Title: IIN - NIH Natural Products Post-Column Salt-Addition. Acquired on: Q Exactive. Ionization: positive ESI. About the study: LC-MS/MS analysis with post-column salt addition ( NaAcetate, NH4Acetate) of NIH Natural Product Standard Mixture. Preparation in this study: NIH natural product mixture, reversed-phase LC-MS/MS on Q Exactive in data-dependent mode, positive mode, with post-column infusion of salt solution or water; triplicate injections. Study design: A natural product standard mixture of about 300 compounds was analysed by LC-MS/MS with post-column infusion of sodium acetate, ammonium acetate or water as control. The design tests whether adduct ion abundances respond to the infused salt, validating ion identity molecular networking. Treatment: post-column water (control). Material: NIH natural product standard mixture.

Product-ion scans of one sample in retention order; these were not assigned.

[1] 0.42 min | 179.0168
101.0031|1.00
117.0029|0.36
116.0051|0.30
147.0046|0.12
107.9976|0.08
106.9998|0.07
137.9992|0.06

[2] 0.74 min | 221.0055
221.0055|1.00
161.0021|0.78
159.0064|0.18
205.9820|0.14
160.9514|0.06
202.9946|0.03
184.0178|0.03

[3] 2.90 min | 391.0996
149.0232|1.00
391.0995|0.95
167.0335|0.11
227.0523|0.05

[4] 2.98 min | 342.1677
342.1662|1.00
297.1119|0.60
265.0857|0.45
145.0841|0.11
144.0806|0.11
282.0887|0.09
237.0912|0.08
299.1276|0.08
198.1125|0.05
199.1162|0.03

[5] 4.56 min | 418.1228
418.1259|1.00
247.0598|0.69
229.0490|0.37
210.0521|0.30
205.0471|0.28
383.1103|0.27
185.0593|0.23
236.0681|0.18
219.0655|0.17
299.0915|0.16
254.0791|0.11
145.0648|0.11
203.0703|0.11
173.0593|0.09
163.0392|0.09
236.1482|0.08
237.0763|0.07
117.0697|0.06
189.0546|0.06
161.0592|0.05
239.0711|0.05
267.0640|0.05

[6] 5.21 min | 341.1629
296.1391|1.00
324.1341|0.64
323.0551|0.23
287.0536|0.13
295.0596|0.10
341.1583|0.07
137.0234|0.07
240.1138|0.06
268.1081|0.06
313.0700|0.06
297.0764|0.04
267.1375|0.04
259.0601|0.04

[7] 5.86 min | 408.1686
299.0549|1.00
287.0910|0.61
331.0812|0.50
272.0675|0.33
209.0205|0.22
271.0591|0.05
176.1431|0.05
399.3294|0.04
223.0769|0.04

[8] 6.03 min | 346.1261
346.1260|1.00
331.1022|0.30
330.0959|0.15
302.0995|0.12
316.0799|0.07
300.0871|0.05
285.0972|0.03
301.0960|0.02
314.0998|0.02
313.0934|0.01
283.0913|0.01
329.0912|0.01

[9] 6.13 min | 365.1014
365.0999|1.00
350.0760|0.33
335.0522|0.20
188.0421|0.17
187.0387|0.09
319.1432|0.04
301.1317|0.03
350.1147|0.03
224.9411|0.02
300.9161|0.02

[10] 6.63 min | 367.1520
367.1524|1.00
186.0650|0.42
267.0637|0.05
202.0614|0.03
187.0738|0.03
293.9898|0.03
122.8356|0.02

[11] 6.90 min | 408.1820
408.1804|1.00
352.1176|0.82
367.1147|0.55
327.1225|0.39
390.1697|0.28
335.0876|0.11
334.1088|0.09
320.0613|0.07
306.1115|0.05
322.1062|0.05
319.0831|0.04

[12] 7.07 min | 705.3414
303.1353|1.00
425.1928|0.64
157.0624|0.15

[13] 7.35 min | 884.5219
360.1916|1.00
445.2441|0.75
275.1388|0.50
544.3132|0.24
601.3347|0.10
332.1966|0.09
714.4226|0.08
799.4614|0.08

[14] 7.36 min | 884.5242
360.1917|1.00
445.2441|0.83
275.1386|0.52
544.3098|0.24
332.1966|0.15
714.4113|0.11
601.3353|0.11
799.4716|0.10
439.0312|0.06

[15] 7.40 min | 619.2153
269.0784|1.00
573.1512|0.26
280.0710|0.24
619.2158|0.20
312.0961|0.13
313.1042|0.12
555.1406|0.11
281.0789|0.10
253.0833|0.08
311.0870|0.05
290.9417|0.05
328.8079|0.04
605.8102|0.04
220.2462|0.04

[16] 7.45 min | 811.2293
425.0991|1.00
409.1256|0.21
83.0491|0.15

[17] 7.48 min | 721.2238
409.1252|1.00
83.0491|0.82
227.0704|0.22
349.1031|0.17
327.1222|0.13
251.0670|0.05

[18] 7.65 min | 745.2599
411.1408|1.00
245.0805|0.38
357.1092|0.27
227.0700|0.19
351.1199|0.13
251.0676|0.08
329.1378|0.07

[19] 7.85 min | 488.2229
419.1771|1.00
401.1667|0.27
442.1932|0.20
437.1875|0.15
424.1816|0.06

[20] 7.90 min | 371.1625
371.1624|1.00
267.1630|0.42
282.2785|0.08
285.1736|0.08
325.2045|0.06
269.1790|0.05
98.9752|0.05
116.9858|0.05
343.2159|0.03
115.0061|0.03
251.1794|0.02
239.7802|0.02
254.1352|0.02
187.8339|0.02

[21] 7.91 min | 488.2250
419.1769|1.00
401.1660|0.28
442.1928|0.21
437.1876|0.14
424.1819|0.08
365.1435|0.04

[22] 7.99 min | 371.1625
371.1635|1.00
267.1631|0.40
325.2050|0.07
285.1744|0.07
269.1776|0.04
295.1076|0.04
259.8441|0.03

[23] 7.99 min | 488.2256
419.1769|1.00
401.1662|0.43
442.1935|0.18
437.1873|0.15
424.1831|0.08
365.1406|0.05
285.1116|0.05
383.1556|0.05

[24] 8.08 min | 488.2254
419.1770|1.00
401.1663|0.35
442.1928|0.20
437.1870|0.14
424.1831|0.07
365.1431|0.05

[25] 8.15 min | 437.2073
437.2065|1.00
166.9626|0.22
231.0647|0.13
163.0392|0.12
391.1559|0.10
299.0901|0.07
191.1425|0.06
89.0278|0.05
109.0039|0.05
128.1534|0.05

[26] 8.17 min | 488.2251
419.1770|1.00
401.1665|0.46
442.1928|0.18
437.1871|0.15
424.1812|0.07
365.1413|0.05

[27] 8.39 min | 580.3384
580.3344|1.00
302.1445|0.27
301.1403|0.27
311.9279|0.03
319.9435|0.03
237.1763|0.03
338.8494|0.03
119.9025|0.03

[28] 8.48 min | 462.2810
338.1859|1.00
406.2485|0.98
198.1275|0.40
266.1900|0.39
270.1234|0.37
417.2267|0.35
211.1352|0.20
334.2526|0.19
210.1275|0.19
279.1978|0.16
278.1901|0.15
316.1302|0.13
264.1743|0.12
282.1235|0.08
326.1862|0.07
130.0650|0.07
350.1857|0.06
347.1485|0.05
236.1432|0.05
402.2031|0.04
212.1431|0.04

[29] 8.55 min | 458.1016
417.0751|1.00
435.0856|0.93
309.0178|0.30
458.1031|0.12
207.0079|0.12
385.0487|0.11
291.0077|0.11
357.0556|0.04

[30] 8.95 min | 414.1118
373.0855|1.00
391.0961|0.88
309.0178|0.57
291.0072|0.30
305.0228|0.20
323.0337|0.18
414.1118|0.14
214.9760|0.11
317.0227|0.09
227.0695|0.05
332.0338|0.05

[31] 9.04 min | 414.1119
373.0860|1.00
391.0959|0.93
309.0177|0.56
291.0073|0.33
323.0326|0.18
414.1125|0.15
305.0222|0.14
317.0227|0.14
214.9765|0.11
227.0707|0.06
369.1265|0.05
304.0854|0.04

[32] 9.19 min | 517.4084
517.4080|1.00
236.1367|0.93
193.1308|0.15
457.3756|0.11

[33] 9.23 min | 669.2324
669.2322|1.00
549.1752|0.41
105.0334|0.29
441.1323|0.21
456.1563|0.15
533.1793|0.14
639.1876|0.10
519.1274|0.08
491.1292|0.06
531.1654|0.05
503.1317|0.05
501.1206|0.04
521.1773|0.04
95.0490|0.03
517.1486|0.03
475.1381|0.03
325.1075|0.03
463.1370|0.02

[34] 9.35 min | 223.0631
223.0628|1.00
207.0313|0.08
149.0232|0.08
209.0114|0.07
91.0571|0.06
140.9607|0.02
192.9793|0.02
221.1262|0.02
107.0864|0.02
158.9718|0.02

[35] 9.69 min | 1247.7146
377.2660|1.00
635.3522|0.65
399.2485|0.12
281.0771|0.09

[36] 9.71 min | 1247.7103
377.2657|1.00
635.3522|0.71
399.2472|0.12
281.0762|0.09

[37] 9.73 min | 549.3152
357.1307|1.00
549.3182|0.90
481.2552|0.41
119.0853|0.21
120.0885|0.08
339.1183|0.07
297.1087|0.07
411.1819|0.04

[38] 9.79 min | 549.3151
357.1305|1.00
549.3164|0.81
481.2561|0.39
366.2771|0.24
339.1202|0.09
297.1103|0.08
421.2318|0.06
325.1420|0.06
480.2493|0.05
414.3357|0.05

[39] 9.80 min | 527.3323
317.1382|1.00
275.1275|0.91
335.1487|0.74
344.2945|0.38
459.2732|0.20
233.0807|0.17
361.1637|0.06
301.1433|0.05

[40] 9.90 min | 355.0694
91.0573|1.00
355.0695|0.90
285.0093|0.80
268.9780|0.21
303.0200|0.18
114.0734|0.10
93.0363|0.04

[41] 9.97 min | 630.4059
377.2657|1.00
630.4044|0.87
595.3593|0.17
577.3475|0.14
359.2551|0.13
559.3336|0.05

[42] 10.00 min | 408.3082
250.1775|1.00
81.0186|0.93
94.0262|0.37
266.1723|0.28
221.1743|0.23
206.1509|0.18
150.0884|0.16
192.1355|0.15
178.1201|0.14
164.1044|0.13
236.1620|0.12
122.0575|0.10
248.1612|0.08
136.0727|0.06
406.2940|0.06
184.0731|0.06
137.0806|0.06
108.0418|0.05
362.3009|0.05
294.7229|0.04

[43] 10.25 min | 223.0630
223.0628|1.00
149.0232|0.12
207.0323|0.11
91.0573|0.10
209.0111|0.05
112.9672|0.03
158.9724|0.03
205.1576|0.03
203.8949|0.03
164.8916|0.03
183.0044|0.03
177.9857|0.02

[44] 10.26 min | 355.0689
91.0573|1.00
285.0094|0.82
355.0694|0.73
268.9778|0.21
303.0197|0.15
114.0732|0.12
82.9449|0.07
90.9767|0.06
308.8992|0.04

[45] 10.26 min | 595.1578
91.0573|1.00
357.0674|0.71
285.0085|0.44
355.0694|0.37
299.0612|0.35
287.0065|0.34
356.0705|0.27
239.0947|0.23
311.3123|0.19
286.0099|0.18
167.0548|0.18
301.0597|0.16
241.0928|0.15
310.3065|0.12
420.9919|0.10
300.0619|0.09
270.9766|0.08
268.9788|0.08
305.0166|0.08
240.0951|0.08
375.0786|0.07
93.0541|0.07

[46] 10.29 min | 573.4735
573.4721|1.00
236.1367|0.84
513.4357|0.12
193.1305|0.10

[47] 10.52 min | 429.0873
90.9765|1.00
158.9638|0.79
226.9512|0.78

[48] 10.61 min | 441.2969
441.2964|1.00
90.9764|0.34
158.9636|0.16
226.9511|0.07
129.9873|0.05
370.8140|0.03
123.0411|0.03
115.9720|0.03
92.8799|0.03
129.0691|0.03

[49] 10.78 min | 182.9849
113.9636|1.00
131.9741|0.46
159.9690|0.27
141.9585|0.24
154.9900|0.12
118.9672|0.08
90.9475|0.06
182.9849|0.06
125.1070|0.04

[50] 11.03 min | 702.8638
226.9512|1.00
158.9638|0.49
90.9765|0.33
362.9262|0.21
430.9155|0.06
294.9386|0.06

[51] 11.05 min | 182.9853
113.9636|1.00
131.9741|0.49
159.9690|0.29
141.9585|0.22
154.9902|0.11
90.9477|0.07
118.9672|0.07
182.9850|0.06
125.1072|0.05
141.9832|0.05
112.0868|0.04

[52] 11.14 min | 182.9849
113.9636|1.00
131.9741|0.46
159.9690|0.29
141.9585|0.22
154.9899|0.12
118.9671|0.09
90.9476|0.07
182.9853|0.07
141.9829|0.05
112.0871|0.04
140.1176|0.04

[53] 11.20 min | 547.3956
305.1380|1.00
193.0130|0.88
113.1323|0.12
323.1480|0.05
346.1658|0.04

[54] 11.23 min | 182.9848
113.9636|1.00
131.9741|0.50
159.9690|0.28
141.9585|0.20
154.9900|0.10
118.9670|0.09
182.9845|0.08
90.9475|0.07
125.1071|0.05
141.9830|0.04

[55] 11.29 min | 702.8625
226.9512|1.00
158.9638|0.55
90.9764|0.36
362.9261|0.22
430.9125|0.06
294.9390|0.05

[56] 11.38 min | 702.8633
226.9512|1.00
158.9639|0.51
90.9765|0.38
362.9258|0.21
430.9133|0.07
294.9381|0.06

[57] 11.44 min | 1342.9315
495.2651|1.00
663.4531|0.76
551.3276|0.55
607.3905|0.50
439.2031|0.39
383.1391|0.15
327.0796|0.05

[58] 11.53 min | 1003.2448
1003.2437|1.00
91.0573|0.18
357.0695|0.10
301.0573|0.10
299.0589|0.10
362.0252|0.08
358.0674|0.08
359.0280|0.08
356.0713|0.08
167.0551|0.07
361.0288|0.07
285.0086|0.06
328.7733|0.06
476.6504|0.06
283.1519|0.06

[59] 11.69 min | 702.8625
226.9513|1.00
158.9639|0.55
90.9765|0.37
362.9258|0.22
430.9130|0.07
294.9387|0.07

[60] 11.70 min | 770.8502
226.9514|1.00
158.9639|0.45
90.9765|0.33
362.9260|0.22
430.9130|0.13
294.9394|0.04

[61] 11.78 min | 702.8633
226.9512|1.00
158.9638|0.49
90.9765|0.38
362.9259|0.19
430.9135|0.06
294.9384|0.04

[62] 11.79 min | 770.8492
226.9512|1.00
158.9639|0.49
90.9766|0.34
362.9257|0.24
430.9136|0.10
294.9390|0.05

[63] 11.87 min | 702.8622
226.9513|1.00
158.9639|0.51
90.9765|0.36
362.9259|0.21
430.9122|0.06
294.9383|0.06
